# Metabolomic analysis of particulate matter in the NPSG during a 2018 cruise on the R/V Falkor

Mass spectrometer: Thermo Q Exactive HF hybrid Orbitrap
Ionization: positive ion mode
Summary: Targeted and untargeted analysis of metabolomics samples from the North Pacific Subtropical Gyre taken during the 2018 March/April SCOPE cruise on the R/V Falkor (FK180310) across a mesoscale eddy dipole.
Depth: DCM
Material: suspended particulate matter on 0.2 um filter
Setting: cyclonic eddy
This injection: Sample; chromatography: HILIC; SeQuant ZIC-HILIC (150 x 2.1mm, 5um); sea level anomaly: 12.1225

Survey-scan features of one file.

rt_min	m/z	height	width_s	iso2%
5.68	207.102	8.1e4	411	-
5.68	173.081	7.5e4	4	-
5.68	387.200	7.2e4	252	-
5.68	231.116	6.7e4	12	-
5.68	340.197	6.6e4	5	-
5.68	339.180	6.1e4	34	-
5.68	401.216	6.1e4	23	-
5.68	380.875	6.0e4	9	-
5.68	392.264	5.9e4	6	-
5.68	359.206	5.8e4	9	-
5.69	380.228	2.7e5	438	-
5.69	167.071	1.8e5	363	-
5.69	95.025	1.7e5	503	-
5.69	87.094	1.6e5	20	-
5.69	285.170	1.5e5	416	-
5.69	145.986	1.3e5	235	-
5.69	366.213	1.2e5	98	-
5.69	258.134	1.0e5	449	-
5.69	225.149	9.9e4	424	-
5.69	418.244	9.8e4	227	-
5.69	360.202	9.6e4	438	-
5.69	318.155	7.6e4	369	-
5.69	271.190	7.5e4	129	-
5.69	383.205	7.1e4	21	-
5.69	385.221	7.0e4	20	-
5.69	422.275	6.6e4	73	-
5.69	284.149	6.2e4	7	-
5.69	161.133	6.2e4	68	-
5.69	118.154	6.1e4	8	-
5.69	137.108	5.9e4	16	-
5.69	142.086	4.9e4	6	-
5.71	140.068	2.7e5	15	-
5.71	123.103	2.5e5	19	-
5.71	118.123	1.9e5	18	-
5.71	368.228	1.0e5	177	-
5.71	286.165	9.2e4	62	-
5.71	192.102	8.8e4	421	-
5.71	86.097	8.5e4	29	-
5.71	152.057	8.3e4	18	-
5.71	153.102	7.1e4	141	-
5.71	159.117	6.8e4	199	-
5.71	281.138	6.5e4	362	-
5.71	113.071	5.8e4	9	-
5.71	335.978	5.6e4	6	-
5.71	358.222	5.4e4	19	-
5.72	233.915	2.1e5	230	-
5.72	126.105	1.1e5	17	-
5.72	224.128	9.3e4	207	-
5.72	275.149	8.7e4	177	-
5.72	167.143	8.7e4	160	-
5.72	260.186	7.9e4	12	-
5.72	243.159	7.5e4	72	-
5.72	173.117	7.2e4	395	-
5.72	411.989	6.7e4	20	-
5.72	448.254	6.5e4	15	-
5.72	232.191	6.2e4	6	-
5.74	248.150	3.1e5	443	-
5.74	193.123	2.3e5	456	-
5.74	229.144	2.0e5	324	-
5.74	329.158	2.0e5	389	-
5.74	239.128	1.7e5	434	-
5.74	283.154	1.5e5	312	-
5.74	118.419	1.5e5	19	-
5.74	117.756	1.4e5	19	-
5.74	320.171	1.3e5	401	-
5.74	408.223	1.3e5	261	-
5.74	297.131	1.3e5	200	-
5.74	273.133	1.1e5	256	-
5.74	390.212	1.1e5	136	-
5.74	311.185	1.1e5	288	-
5.74	329.196	7.5e4	285	-
5.74	404.228	7.1e4	273	-
5.74	136.076	6.6e4	58	-
5.74	345.190	6.4e4	21	-
5.74	222.149	6.1e4	11	-
5.74	402.249	5.9e4	5	-
5.75	274.165	1.8e5	439	-
5.75	176.140	1.7e5	14	-
5.75	106.066	7.7e4	309	-
5.75	218.103	6.4e4	6	-
5.75	432.260	6.2e4	34	-
5.75	147.081	6.0e4	53	-
5.77	118.181	7.4e4	14	-
5.77	396.223	7.4e4	56	-
5.77	140.107	5.8e4	9	-
5.77	147.984	5.7e4	9	-
5.79	436.255	1.2e5	243	-
5.79	410.239	1.1e5	129	-
5.79	424.254	7.7e4	32	-
5.79	434.239	7.1e4	398	-
5.79	367.173	6.8e4	20	-
5.79	363.221	6.6e4	8	-
5.79	339.142	5.7e4	28	-
5.79	382.207	4.7e4	9	-
5.80	276.144	2.4e5	434	-
5.80	235.913	1.8e5	230	-
5.80	301.165	1.4e5	392	-
5.80	352.197	1.4e5	285	-
5.80	214.144	1.1e5	165	-
5.80	266.160	1.0e5	313	-
5.80	335.190	9.3e4	115	-
5.80	294.155	8.2e4	405	-
5.80	272.150	7.8e4	432	-
5.80	227.091	7.7e4	334	-
5.80	310.311	5.8e4	17	-
5.82	163.112	1.1e5	437	-
5.82	232.118	7.0e4	148	-
5.82	108.081	6.4e4	195	-
5.82	388.233	5.5e4	30	-
5.83	185.154	8.4e4	480	-
5.83	214.108	6.5e4	7	-
5.83	137.984	5.3e4	8	-
5.85	161.096	9.7e4	436	-
5.85	346.186	7.2e4	318	-
5.85	167.118	4.9e4	6	-
5.86	325.201	1.0e5	73	-
5.86	149.060	6.6e4	20	-
5.88	257.139	1.7e5	341	-
5.88	213.149	1.5e5	312	-
5.88	151.087	1.4e5	505	-
5.88	237.148	1.4e5	473	-
5.88	197.154	1.3e5	281	-
5.88	154.086	1.3e5	502	-
5.88	338.217	1.1e5	229	-
5.88	149.133	8.8e4	438	-
5.88	175.112	8.0e4	385	-
5.88	286.165	7.5e4	59	-
5.88	240.123	6.7e4	46	-
5.88	232.191	6.0e4	42	-
5.88	406.207	5.8e4	7	-
5.88	284.149	5.5e4	11	-
5.88	142.123	5.3e4	7	-
5.88	78.956	5.3e4	7	-
5.88	265.144	5.3e4	7	-
5.88	353.196	4.6e4	6	-
5.89	225.112	1.9e5	448	-
5.89	253.143	1.6e5	464	-
5.89	152.107	1.2e5	427	-
5.89	137.046	1.1e5	19	-
5.89	382.244	1.1e5	320	-
5.89	261.134	1.0e5	300	-
5.89	239.164	9.8e4	437	-
5.89	317.160	7.9e4	243	-
5.89	228.131	7.7e4	273	-
5.89	299.185	7.3e4	360	-
5.89	218.103	7.0e4	135	-
5.89	355.174	6.8e4	247	-
5.89	313.143	6.6e4	24	-
5.89	319.195	6.6e4	112	-
5.89	434.275	6.5e4	11	-
5.89	338.181	6.5e4	23	-
5.89	343.212	5.7e4	14	-
5.89	110.068	5.0e4	6	-
5.91	93.041	5.9e4	13	-
5.91	126.092	5.0e4	46	-
5.92	185.117	1.8e5	444	-
5.92	119.086	1.8e5	144	-
5.92	231.123	9.2e4	388	-
5.92	357.191	8.9e4	223	-
5.92	143.107	7.1e4	60	-
5.92	140.080	5.5e4	51	-
5.92	292.212	5.5e4	6	-
5.92	279.159	5.2e4	6	-
5.94	209.118	1.7e5	446	-
5.94	358.880	7.4e4	145	-
5.95	234.134	2.2e5	352	-
5.95	222.134	7.0e4	24	-
5.95	164.057	6.3e4	6	-
5.95	130.050	5.4e4	26	-
5.97	85.065	8.2e4	479	-
5.97	240.143	5.5e4	7	-
5.97	154.081	5.5e4	15	-
5.97	315.301	5.3e4	7	-
5.97	354.213	4.8e4	8	-
5.98	183.113	6.1e4	139	-
6.00	251.985	5.7e4	12	-
6.01	107.072	7.6e4	14	-
6.01	258.170	6.1e4	30	-
6.01	147.984	5.0e4	9	-
6.03	113.071	5.6e4	57	-
6.03	110.105	5.5e4	12	-
6.03	260.186	5.1e4	19	-
6.03	281.175	4.9e4	33	-
6.05	136.051	2.5e5	22	-
6.05	110.060	1.4e5	459	-
6.05	93.138	8.8e4	16	-
6.05	191.107	8.0e4	429	-
6.05	78.956	4.7e4	7	-
6.06	310.186	6.9e4	185	-
6.06	138.137	6.4e4	11	-
6.06	223.097	5.8e4	69	-
6.08	139.143	2.3e5	22	-
6.08	123.008	5.8e4	5	-
6.08	167.118	5.7e4	19	-
6.09	141.031	1.1e5	44	-
6.09	137.060	8.3e4	182	-
6.09	268.155	6.2e4	19	-
6.09	172.133	4.7e4	26	-
6.11	359.207	5.5e4	25	-
6.12	127.076	3.0e5	187	-
